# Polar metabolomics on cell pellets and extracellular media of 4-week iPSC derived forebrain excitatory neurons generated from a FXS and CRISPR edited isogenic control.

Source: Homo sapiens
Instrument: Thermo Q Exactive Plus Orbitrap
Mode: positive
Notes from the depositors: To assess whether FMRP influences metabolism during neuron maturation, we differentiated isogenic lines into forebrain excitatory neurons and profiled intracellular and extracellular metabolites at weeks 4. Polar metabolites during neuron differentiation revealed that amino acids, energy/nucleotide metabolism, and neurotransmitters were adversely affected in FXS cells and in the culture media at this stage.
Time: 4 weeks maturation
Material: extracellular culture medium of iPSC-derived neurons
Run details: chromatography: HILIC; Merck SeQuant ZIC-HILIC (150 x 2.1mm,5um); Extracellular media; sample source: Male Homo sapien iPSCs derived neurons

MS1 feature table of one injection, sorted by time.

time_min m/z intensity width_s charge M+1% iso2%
15.53 123.067 6.0e4 81 - - -
15.53 274.994 5.8e4 61 - - -
15.53 221.023 5.1e4 28 - - -
15.53 238.180 4.7e4 86 - - -
15.53 150.066 4.2e4 25 - - -
15.53 178.098 4.2e4 61 - - -
15.53 185.117 3.5e4 10 - - -
15.53 158.093 3.3e4 16 - - -
15.55 126.078 5.3e4 32 - - -
15.55 180.904 4.4e4 25 - - -
15.55 127.062 3.7e4 30 - - -
15.58 340.268 5.3e4 73 - - -
15.58 181.122 4.4e4 94 - - -
15.58 218.984 3.9e4 28 - - -
15.58 258.243 3.4e4 9 - - -
15.60 206.190 4.5e4 51 - - -
15.60 142.098 4.4e4 28 - - -
15.60 135.117 4.3e4 30 - - -
15.60 311.269 4.3e4 10 - - -
15.60 213.094 3.5e4 10 - - -
15.60 213.148 3.4e4 15 - - -
15.65 144.982 6.6e5 30 1 7 -
15.65 194.154 5.0e4 13 - - -
15.65 126.103 4.6e4 89 - - -
15.67 192.102 3.9e4 25 - - -
15.70 173.092 5.0e4 22 - - -
15.70 130.098 3.8e4 13 - - -
15.72 133.086 4.3e4 23 - - -
15.72 209.190 3.9e4 39 - - -
15.72 204.123 3.6e4 13 - - -
15.72 134.073 3.5e4 7 - - -
15.75 122.007 2.4e5 184 - - -
15.75 198.001 5.9e4 115 - - -
15.75 105.045 5.4e4 78 - - -
15.75 232.170 4.6e4 28 - - -
15.75 230.175 4.4e4 20 - - -
15.75 107.086 4.1e4 48 - - -
15.75 260.912 3.9e4 16 - - -
15.77 193.122 5.3e4 35 - - -
15.77 150.103 5.2e4 39 - - -
